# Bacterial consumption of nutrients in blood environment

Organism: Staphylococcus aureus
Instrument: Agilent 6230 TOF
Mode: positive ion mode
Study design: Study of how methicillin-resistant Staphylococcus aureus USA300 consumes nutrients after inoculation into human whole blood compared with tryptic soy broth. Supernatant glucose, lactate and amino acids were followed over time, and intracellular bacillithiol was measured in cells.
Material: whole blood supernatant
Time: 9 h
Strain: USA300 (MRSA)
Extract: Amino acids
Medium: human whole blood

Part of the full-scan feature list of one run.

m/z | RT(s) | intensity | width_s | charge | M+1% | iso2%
294.013 | 1151 | 7.5e3 | 9 | - | - | -
490.225 | 1151 | 6.6e3 | 103 | - | - | -
234.113 | 1152 | 1.3e4 | 82 | - | - | -
248.085 | 1152 | 1.2e4 | 8 | - | - | -
67.522 | 1152 | 8.5e3 | 259 | - | - | -
322.189 | 1153 | 1.6e4 | 12 | - | - | -
104.061 | 1153 | 7.4e3 | 21 | - | - | -
293.124 | 1155 | 1.8e4 | 9 | - | - | -
327.076 | 1155 | 1.1e4 | 207 | - | - | -
337.055 | 1155 | 1.0e4 | 28 | - | - | -
268.125 | 1155 | 9.2e3 | 91 | - | - | -
276.088 | 1155 | 8.4e3 | 16 | - | - | -
297.149 | 1156 | 1.0e4 | 26 | - | - | -
272.101 | 1156 | 1.0e4 | 26 | - | - | -
254.112 | 1156 | 8.4e3 | 12 | - | - | -
69.983 | 1156 | 8.3e3 | 488 | - | - | -
520.342 | 1156 | 6.8e3 | 46 | - | - | -
144.118 | 1157 | 1.6e4 | 14 | - | - | -
280.158 | 1157 | 9.8e3 | 17 | - | - | -
176.042 | 1157 | 8.4e3 | 79 | - | - | -
127.045 | 1158 | 3.3e4 | 11 | - | - | -
170.077 | 1158 | 1.3e4 | 9 | - | - | -
276.094 | 1158 | 9.2e3 | 6 | - | - | -
178.121 | 1158 | 8.8e3 | 23 | - | - | -
158.011 | 1158 | 7.3e3 | 12 | - | - | -
154.074 | 1158 | 6.9e3 | 36 | - | - | -
241.093 | 1158 | 3.1e4 | 17 | - | - | -
322.184 | 1158 | 1.7e4 | 13 | - | - | -
327.148 | 1158 | 8.7e3 | 9 | - | - | -
352.955 | 1158 | 7.5e3 | 53 | - | - | -
74.527 | 1160 | 1.3e4 | 229 | - | - | -
281.131 | 1160 | 1.0e4 | 49 | - | - | -
273.080 | 1160 | 9.1e3 | 11 | - | - | -
236.105 | 1160 | 9.0e3 | 5 | - | - | -
279.113 | 1161 | 1.3e4 | 22 | - | - | -
294.014 | 1161 | 8.0e3 | 26 | - | - | -
203.062 | 1162 | 1.8e4 | 58 | - | - | -
159.007 | 1162 | 1.5e4 | 10 | - | - | -
235.101 | 1162 | 1.3e4 | 8 | - | - | -
305.116 | 1162 | 1.2e4 | 128 | - | - | -
200.049 | 1163 | 1.2e4 | 16 | - | - | -
293.132 | 1164 | 1.7e4 | 10 | - | - | -
323.162 | 1164 | 8.1e3 | 12 | - | - | -
209.184 | 1164 | 7.7e3 | 20 | - | - | -
399.245 | 1165 | 7.8e3 | 57 | - | - | -
276.089 | 1165 | 7.6e3 | 5 | - | - | -
281.136 | 1166 | 1.1e4 | 8 | - | - | -
291.101 | 1166 | 1.1e4 | 96 | - | - | -
224.106 | 1166 | 7.7e3 | 25 | - | - | -
204.023 | 1167 | 7.7e3 | 13 | - | - | -
266.105 | 1167 | 7.5e3 | 14 | - | - | -
218.146 | 1168 | 6.7e3 | 9 | - | - | -
113.048 | 1169 | 8.8e3 | 77 | - | - | -
297.152 | 1170 | 1.1e4 | 39 | - | - | -
277.177 | 1170 | 6.9e3 | 27 | - | - | -
412.965 | 1170 | 6.6e3 | 41 | - | - | -
192.077 | 1171 | 1.1e4 | 8 | - | - | -
277.174 | 1171 | 6.7e3 | 18 | - | - | -
127.068 | 1172 | 3.1e4 | 40 | - | - | -
76.039 | 1172 | 1.6e4 | 9 | - | - | -
302.973 | 1172 | 7.6e3 | 24 | - | - | -
127.032 | 1173 | 3.5e4 | 40 | - | - | -
234.112 | 1173 | 1.3e4 | 22 | - | - | -
270.116 | 1173 | 1.2e4 | 8 | - | - | -
199.086 | 1173 | 1.0e4 | 47 | - | - | -
273.079 | 1173 | 9.3e3 | 6 | - | - | -
352.956 | 1173 | 7.1e3 | 29 | - | - | -
232.106 | 1175 | 1.4e4 | 20 | - | - | -
104.105 | 1175 | 1.4e4 | 53 | - | - | -
352.953 | 1175 | 7.7e3 | 8 | - | - | -
272.101 | 1176 | 9.4e3 | 25 | - | - | -
158.008 | 1176 | 8.6e3 | 55 | - | - | -
270.112 | 1177 | 1.5e4 | 41 | - | - | -
295.206 | 1178 | 2.0e4 | 107 | - | - | -
248.088 | 1178 | 1.4e4 | 13 | - | - | -
280.157 | 1178 | 1.0e4 | 5 | - | - | -
112.551 | 1179 | 1.1e4 | 6 | - | - | -
277.109 | 1179 | 9.5e3 | 4 | - | - | -
254.112 | 1179 | 9.5e3 | 16 | - | - | -
321.029 | 1179 | 7.2e3 | 17 | - | - | -
325.158 | 1179 | 7.0e3 | 14 | - | - | -
285.112 | 1180 | 1.3e4 | 68 | - | - | -
189.063 | 1180 | 7.5e3 | 20 | - | - | -
84.995 | 1181 | 1.3e4 | 40 | - | - | -
268.127 | 1181 | 9.5e3 | 26 | - | - | -
232.151 | 1181 | 7.8e3 | 27 | - | - | -
316.976 | 1181 | 7.4e3 | 35 | - | - | -
147.002 | 1181 | 7.3e3 | 19 | - | - | -
209.184 | 1181 | 7.3e3 | 26 | - | - | -
287.090 | 1182 | 1.3e4 | 11 | - | - | -
337.057 | 1182 | 1.0e4 | 16 | - | - | -
315.025 | 1182 | 9.8e3 | 44 | - | - | -
212.105 | 1182 | 8.0e3 | 20 | - | - | -
224.104 | 1182 | 7.4e3 | 6 | - | - | -
293.133 | 1183 | 1.9e4 | 15 | - | - | -
297.158 | 1184 | 1.1e4 | 12 | - | - | -
171.090 | 1185 | 1.9e4 | 80 | - | - | -
146.575 | 1185 | 7.4e3 | 64 | - | - | -
319.139 | 1187 | 9.3e3 | 107 | - | - | -
294.015 | 1187 | 6.8e3 | 21 | - | - | -
205.058 | 1188 | 1.6e4 | 103 | - | - | -
200.053 | 1188 | 1.2e4 | 20 | - | - | -
236.108 | 1188 | 9.3e3 | 17 | - | - | -
278.214 | 1189 | 1.8e4 | 37 | - | - | -
281.132 | 1189 | 1.0e4 | 16 | - | - | -
127.044 | 1190 | 3.4e4 | 9 | - | - | -
104.061 | 1190 | 7.3e3 | 19 | - | - | -
154.073 | 1190 | 7.1e3 | 41 | - | - | -
189.066 | 1191 | 7.0e3 | 12 | - | - | -
159.007 | 1192 | 1.5e4 | 31 | - | - | -
192.080 | 1192 | 1.1e4 | 7 | - | - | -
266.110 | 1192 | 7.4e3 | 30 | - | - | -
232.106 | 1193 | 1.6e4 | 13 | - | - | -
246.124 | 1193 | 1.3e4 | 13 | - | - | -
233.078 | 1194 | 1.4e4 | 27 | - | - | -
337.052 | 1194 | 9.8e3 | 14 | - | - | -
195.097 | 1195 | 3.4e4 | 289 | - | - | -
272.103 | 1195 | 9.4e3 | 11 | - | - | -
203.057 | 1196 | 1.6e4 | 5 | - | - | -
108.106 | 1196 | 9.2e3 | 173 | - | - | -
115.552 | 1196 | 7.1e3 | 72 | - | - | -
329.158 | 1197 | 8.5e3 | 49 | - | - | -
150.571 | 1197 | 7.0e3 | 44 | - | - | -
147.006 | 1197 | 6.6e3 | 14 | - | - | -
296.157 | 1198 | 9.3e3 | 40 | - | - | -
104.105 | 1199 | 1.4e4 | 88 | - | - | -
277.109 | 1199 | 9.6e3 | 13 | - | - | -
325.156 | 1199 | 6.9e3 | 7 | - | - | -
224.112 | 1200 | 6.8e3 | 11 | - | - | -
76.036 | 1201 | 1.8e4 | 279 | - | - | -
287.093 | 1201 | 1.3e4 | 40 | - | - | -
327.144 | 1201 | 1.1e4 | 37 | - | - | -
313.996 | 1201 | 9.5e3 | 9 | - | - | -
295.206 | 1202 | 2.0e4 | 11 | - | - | -
322.189 | 1202 | 1.7e4 | 6 | - | - | -
520.342 | 1202 | 7.5e3 | 150 | - | - | -
277.174 | 1202 | 7.0e3 | 21 | - | - | -
228.097 | 1203 | 2.7e4 | 64 | - | - | -
232.101 | 1203 | 1.3e4 | 10 | - | - | -
327.076 | 1203 | 1.0e4 | 6 | - | - | -
276.091 | 1203 | 8.6e3 | 17 | - | - | -
127.031 | 1204 | 3.6e4 | 18 | - | - | -
127.068 | 1204 | 3.2e4 | 18 | - | - | -
281.136 | 1204 | 1.2e4 | 15 | - | - | -
236.119 | 1204 | 9.8e3 | 5 | - | - | -
224.108 | 1204 | 7.3e3 | 35 | - | - | -
293.134 | 1205 | 2.0e4 | 13 | - | - | -
262.092 | 1205 | 1.3e4 | 16 | - | - | -
209.185 | 1205 | 8.1e3 | 22 | - | - | -
322.186 | 1206 | 1.7e4 | 55 | - | - | -
235.110 | 1206 | 1.2e4 | 23 | - | - | -
176.043 | 1206 | 8.3e3 | 34 | - | - | -
204.024 | 1206 | 7.3e3 | 21 | - | - | -
307.125 | 1207 | 1.3e4 | 103 | - | - | -
254.114 | 1207 | 1.0e4 | 44 | - | - | -
302.969 | 1207 | 7.9e3 | 9 | - | - | -
150.123 | 1208 | 1.1e4 | 139 | - | - | -
315.031 | 1208 | 9.0e3 | 21 | - | - | -
219.138 | 1208 | 6.6e3 | 4 | - | - | -
84.995 | 1210 | 1.3e4 | 10 | - | - | -
293.129 | 1211 | 2.2e4 | 35 | - | - | -
296.153 | 1211 | 8.5e3 | 11 | - | - | -
113.046 | 1211 | 7.7e3 | 12 | - | - | -
112.553 | 1212 | 1.3e4 | 32 | - | - | -
113.048 | 1212 | 9.1e3 | 90 | - | - | -
325.162 | 1212 | 7.6e3 | 37 | - | - | -
246.065 | 1214 | 2.0e4 | 54 | - | - | -
199.086 | 1214 | 1.0e4 | 29 | - | - | -
335.038 | 1214 | 8.6e3 | 13 | - | - | -
279.121 | 1215 | 1.3e4 | 14 | - | - | -
172.086 | 1215 | 8.9e3 | 10 | - | - | -
280.161 | 1216 | 1.0e4 | 37 | - | - | -
291.103 | 1216 | 1.0e4 | 21 | - | - | -
240.126 | 1216 | 9.6e3 | 40 | - | - | -
232.101 | 1217 | 1.4e4 | 9 | - | - | -
327.144 | 1217 | 1.1e4 | 16 | - | - | -
56.976 | 1217 | 1.0e4 | 15 | - | - | -
337.056 | 1217 | 9.4e3 | 43 | - | - | -
323.156 | 1217 | 8.6e3 | 13 | - | - | -
232.151 | 1217 | 7.9e3 | 23 | - | - | -
322.188 | 1218 | 2.0e4 | 12 | - | - | -
212.104 | 1219 | 8.7e3 | 16 | - | - | -
277.172 | 1219 | 6.6e3 | 9 | - | - | -
127.046 | 1220 | 3.5e4 | 29 | - | - | -
236.108 | 1220 | 1.0e4 | 9 | - | - | -
272.100 | 1220 | 9.7e3 | 39 | - | - | -
216.086 | 1220 | 8.2e3 | 28 | - | - | -
276.097 | 1221 | 7.6e3 | 7 | - | - | -
362.981 | 1221 | 7.1e3 | 35 | - | - | -
246.124 | 1222 | 1.3e4 | 57 | - | - | -
302.971 | 1222 | 8.7e3 | 28 | - | - | -
159.007 | 1223 | 1.4e4 | 11 | - | - | -
232.107 | 1223 | 1.4e4 | 7 | - | - | -
296.158 | 1223 | 9.0e3 | 44 | - | - | -
213.109 | 1224 | 1.6e4 | 28 | - | - | -
235.106 | 1227 | 1.3e4 | 26 | - | - | -
252.989 | 1227 | 7.0e3 | 8 | - | - | -
218.143 | 1227 | 6.7e3 | 24 | - | - | -
322.189 | 1228 | 1.7e4 | 9 | - | - | -
158.007 | 1228 | 7.9e3 | 7 | - | - | -
277.180 | 1228 | 6.9e3 | 8 | - | - | -
262.090 | 1229 | 1.2e4 | 12 | - | - | -
327.149 | 1229 | 1.0e4 | 4 | - | - | -
278.147 | 1229 | 9.4e3 | 15 | - | - | -
315.033 | 1229 | 8.6e3 | 11 | - | - | -
212.105 | 1229 | 8.5e3 | 36 | - | - | -
182.105 | 1230 | 2.5e4 | 72 | - | - | -
142.071 | 1230 | 1.1e4 | 70 | - | - | -
272.965 | 1231 | 7.4e3 | 123 | - | - | -
268.126 | 1232 | 9.4e3 | 68 | - | - | -
315.025 | 1232 | 8.9e3 | 25 | - | - | -
150.571 | 1232 | 6.9e3 | 58 | - | - | -
232.108 | 1233 | 1.5e4 | 7 | - | - | -
281.132 | 1234 | 1.1e4 | 10 | - | - | -
236.110 | 1234 | 9.7e3 | 7 | - | - | -
329.159 | 1234 | 7.4e3 | 11 | - | - | -
266.110 | 1234 | 7.2e3 | 6 | - | - | -
241.097 | 1235 | 3.4e4 | 92 | - | - | -
248.089 | 1235 | 1.2e4 | 14 | - | - | -
273.085 | 1235 | 8.8e3 | 7 | - | - | -
276.089 | 1236 | 9.0e3 | 10 | - | - | -
144.119 | 1237 | 1.7e4 | 129 | - | - | -
219.126 | 1237 | 7.0e3 | 8 | - | - | -
316.977 | 1237 | 6.7e3 | 31 | - | - | -
263.091 | 1238 | 1.9e4 | 187 | - | - | -
309.139 | 1238 | 1.3e4 | 231 | - | - | -
182.103 | 1239 | 2.3e4 | 5 | - | - | -
170.077 | 1239 | 1.4e4 | 38 | - | - | -
232.107 | 1239 | 1.4e4 | 15 | - | - | -
189.063 | 1239 | 7.6e3 | 45 | - | - | -
176.140 | 1240 | 6.9e3 | 102 | - | - | -
399.243 | 1241 | 8.0e3 | 42 | - | - | -
228.097 | 1242 | 2.7e4 | 98 | - | - | -
305.114 | 1242 | 1.1e4 | 6 | - | - | -
254.117 | 1242 | 9.0e3 | 13 | - | - | -
264.108 | 1243 | 7.0e3 | 6 | - | - | -
322.183 | 1244 | 1.7e4 | 32 | - | - | -
175.033 | 1244 | 7.2e3 | 7 | - | - | -
232.102 | 1245 | 1.3e4 | 19 | - | - | -
200.053 | 1245 | 1.3e4 | 36 | - | - | -
234.113 | 1245 | 1.3e4 | 68 | - | - | -
262.094 | 1245 | 1.3e4 | 37 | - | - | -
281.132 | 1245 | 1.2e4 | 7 | - | - | -
313.998 | 1245 | 1.0e4 | 133 | - | - | -
199.086 | 1245 | 1.0e4 | 41 | - | - | -
315.032 | 1245 | 8.9e3 | 7 | - | - | -
266.113 | 1245 | 7.0e3 | 9 | - | - | -
104.059 | 1246 | 7.2e3 | 16 | - | - | -
270.118 | 1247 | 1.2e4 | 9 | - | - | -
127.031 | 1248 | 3.6e4 | 5 | - | - | -
127.068 | 1248 | 3.1e4 | 5 | - | - | -
203.062 | 1248 | 1.9e4 | 52 | - | - | -
272.103 | 1248 | 1.1e4 | 71 | - | - | -
329.159 | 1248 | 8.4e3 | 17 | - | - | -
176.043 | 1248 | 7.8e3 | 28 | - | - | -
316.976 | 1248 | 7.2e3 | 10 | - | - | -
204.026 | 1248 | 7.1e3 | 4 | - | - | -
248.087 | 1249 | 1.2e4 | 11 | - | - | -
172.088 | 1250 | 1.0e4 | 68 | - | - | -
272.100 | 1250 | 9.1e3 | 19 | - | - | -
232.151 | 1250 | 7.9e3 | 17 | - | - | -
146.574 | 1251 | 7.6e3 | 52 | - | - | -
295.203 | 1252 | 2.1e4 | 28 | - | - | -
229.116 | 1252 | 2.0e4 | 355 | - | - | -
280.162 | 1252 | 9.9e3 | 17 | - | - | -
240.125 | 1254 | 9.6e3 | 32 | - | - | -
112.553 | 1255 | 1.4e4 | 125 | - | - | -
281.137 | 1256 | 1.1e4 | 8 | - | - | -
323.159 | 1256 | 8.8e3 | 61 | - | - | -
219.056 | 1256 | 8.8e3 | 19 | - | - | -
276.088 | 1256 | 8.2e3 | 12 | - | - | -
277.175 | 1256 | 6.7e3 | 13 | - | - | -
218.144 | 1256 | 6.6e3 | 11 | - | - | -
281.133 | 1258 | 1.1e4 | 12 | - | - | -
142.071 | 1258 | 9.8e3 | 23 | - | - | -
216.089 | 1258 | 8.1e3 | 24 | - | - | -
224.107 | 1258 | 7.9e3 | 48 | - | - | -
280.158 | 1259 | 1.1e4 | 13 | - | - | -
273.078 | 1259 | 8.6e3 | 6 | - | - | -
322.239 | 1259 | 8.2e3 | 9 | - | - | -
127.045 | 1262 | 3.3e4 | 13 | - | - | -
154.072 | 1263 | 7.6e3 | 102 | - | - | -
233.079 | 1264 | 1.4e4 | 11 | - | - | -
159.005 | 1264 | 1.3e4 | 10 | - | - | -
250.177 | 1264 | 7.0e3 | 27 | - | - | -
345.015 | 1264 | 6.9e3 | 114 | - | - | -
296.161 | 1265 | 9.5e3 | 16 | - | - | -
325.159 | 1265 | 8.2e3 | 53 | - | - | -
270.114 | 1266 | 1.4e4 | 74 | - | - | -
329.155 | 1266 | 8.2e3 | 15 | - | - | -
216.087 | 1266 | 8.1e3 | 6 | - | - | -
203.058 | 1267 | 1.7e4 | 6 | - | - | -
279.119 | 1267 | 1.3e4 | 8 | - | - | -
297.153 | 1267 | 1.3e4 | 15 | - | - | -
327.145 | 1267 | 1.2e4 | 53 | - | - | -
203.096 | 1267 | 9.3e3 | 6 | - | - | -
351.182 | 1267 | 6.6e3 | 27 | - | - | -
310.203 | 1268 | 1.8e4 | 608 | - | - | -
322.188 | 1268 | 1.8e4 | 23 | - | - | -
84.995 | 1268 | 1.3e4 | 7 | - | - | -
399.245 | 1268 | 7.5e3 | 25 | - | - | -
104.061 | 1268 | 7.4e3 | 22 | - | - | -
277.116 | 1269 | 1.0e4 | 11 | - | - | -
369.064 | 1270 | 6.9e3 | 104 | - | - | -
127.032 | 1271 | 3.4e4 | 9 | - | - | -
170.077 | 1271 | 1.4e4 | 140 | - | - | -
294.012 | 1271 | 7.9e3 | 49 | - | - | -
321.031 | 1271 | 7.8e3 | 10 | - | - | -
281.138 | 1272 | 1.2e4 | 26 | - | - | -
352.955 | 1272 | 8.3e3 | 166 | - | - | -
262.096 | 1273 | 1.2e4 | 16 | - | - | -
313.160 | 1273 | 1.1e4 | 290 | - | - | -
302.971 | 1273 | 8.0e3 | 38 | - | - | -
266.116 | 1273 | 7.7e3 | 10 | - | - | -
147.004 | 1273 | 7.0e3 | 45 | - | - | -
115.080 | 1275 | 1.5e4 | 342 | - | - | -
285.114 | 1275 | 1.4e4 | 73 | - | - | -
204.027 | 1275 | 7.5e3 | 10 | - | - | -
248.091 | 1276 | 1.3e4 | 21 | - | - | -
295.206 | 1277 | 2.0e4 | 61 | - | - | -
254.116 | 1277 | 1.0e4 | 63 | - | - | -
309.140 | 1278 | 1.5e4 | 10 | - | - | -
192.084 | 1278 | 9.9e3 | 6 | - | - | -
218.149 | 1278 | 7.4e3 | 34 | - | - | -
235.109 | 1279 | 1.4e4 | 13 | - | - | -
327.075 | 1279 | 1.1e4 | 78 | - | - | -
337.051 | 1279 | 9.6e3 | 5 | - | - | -
316.976 | 1279 | 7.2e3 | 23 | - | - | -
278.204 | 1280 | 1.9e4 | 23 | - | - | -
159.005 | 1280 | 1.3e4 | 16 | - | - | -
280.159 | 1280 | 1.1e4 | 23 | - | - | -
315.025 | 1280 | 9.4e3 | 48 | - | - | -
268.128 | 1280 | 9.3e3 | 15 | - | - | -
147.000 | 1281 | 7.8e3 | 11 | - | - | -
399.242 | 1281 | 7.3e3 | 16 | - | - | -
233.082 | 1283 | 1.4e4 | 26 | - | - | -
322.188 | 1284 | 1.7e4 | 6 | - | - | -
232.151 | 1284 | 9.0e3 | 65 | - | - | -
200.051 | 1285 | 1.4e4 | 14 | - | - | -
192.079 | 1285 | 1.1e4 | 49 | - | - | -
273.085 | 1285 | 9.3e3 | 20 | - | - | -
212.105 | 1286 | 8.2e3 | 27 | - | - | -
329.160 | 1286 | 8.1e3 | 30 | - | - | -
171.090 | 1287 | 1.8e4 | 88 | - | - | -
307.127 | 1287 | 1.3e4 | 94 | - | - | -
199.084 | 1287 | 9.9e3 | 17 | - | - | -
248.089 | 1288 | 1.3e4 | 8 | - | - | -
56.975 | 1288 | 1.3e4 | 27 | - | - | -
224.110 | 1288 | 6.9e3 | 12 | - | - | -
362.976 | 1288 | 6.6e3 | 9 | - | - | -
246.065 | 1289 | 2.0e4 | 26 | - | - | -
246.123 | 1289 | 1.3e4 | 8 | - | - | -
104.061 | 1289 | 6.8e3 | 21 | - | - | -
322.183 | 1290 | 1.6e4 | 6 | - | - | -
172.090 | 1290 | 9.6e3 | 7 | - | - | -
315.031 | 1291 | 8.5e3 | 10 | - | - | -
209.184 | 1291 | 6.9e3 | 10 | - | - | -
302.975 | 1292 | 8.0e3 | 19 | - | - | -
345.017 | 1292 | 7.1e3 | 8 | - | - | -
241.099 | 1293 | 3.4e4 | 105 | - | - | -
276.090 | 1293 | 8.6e3 | 8 | - | - | -
115.552 | 1293 | 7.6e3 | 156 | - | - | -
84.995 | 1294 | 1.3e4 | 24 | - | - | -
281.139 | 1294 | 1.2e4 | 8 | - | - | -
219.056 | 1294 | 9.6e3 | 58 | - | - | -
293.132 | 1295 | 2.4e4 | 25 | - | - | -
223.102 | 1295 | 2.0e4 | 200 | - | - | -
262.093 | 1295 | 1.2e4 | 9 | - | - | -
328.970 | 1295 | 7.7e3 | 193 | - | - | -
246.067 | 1296 | 1.9e4 | 7 | - | - | -
322.189 | 1296 | 1.7e4 | 9 | - | - | -
327.148 | 1296 | 1.1e4 | 11 | - | - | -
279.213 | 1296 | 6.8e3 | 12 | - | - | -
127.046 | 1297 | 3.2e4 | 7 | - | - | -
146.575 | 1297 | 7.3e3 | 48 | - | - | -
203.063 | 1298 | 2.0e4 | 48 | - | - | -
277.125 | 1298 | 1.0e4 | 15 | - | - | -
240.127 | 1298 | 8.9e3 | 14 | - | - | -
256.116 | 1298 | 6.9e3 | 18 | - | - | -
268.123 | 1299 | 9.0e3 | 5 | - | - | -
323.162 | 1299 | 8.9e3 | 56 | - | - | -
204.025 | 1299 | 7.1e3 | 31 | - | - | -
291.104 | 1300 | 1.1e4 | 137 | - | - | -
276.214 | 1300 | 7.0e3 | 70 | - | - | -
316.976 | 1300 | 6.8e3 | 17 | - | - | -
205.059 | 1301 | 1.5e4 | 133 | - | - | -
312.151 | 1301 | 1.1e4 | 277 | - | - | -
172.087 | 1301 | 8.7e3 | 14 | - | - | -
325.160 | 1301 | 8.6e3 | 45 | - | - | -
321.026 | 1301 | 8.0e3 | 141 | - | - | -
294.012 | 1301 | 7.8e3 | 104 | - | - | -
281.136 | 1302 | 1.2e4 | 13 | - | - | -
262.096 | 1303 | 1.2e4 | 11 | - | - | -
212.105 | 1303 | 8.2e3 | 36 | - | - | -
278.213 | 1304 | 1.8e4 | 60 | - | - | -
144.116 | 1304 | 1.5e4 | 6 | - | - | -
302.969 | 1305 | 8.6e3 | 17 | - | - | -
216.087 | 1305 | 8.1e3 | 14 | - | - | -
213.104 | 1306 | 1.6e4 | 14 | - | - | -
233.080 | 1306 | 1.4e4 | 10 | - | - | -
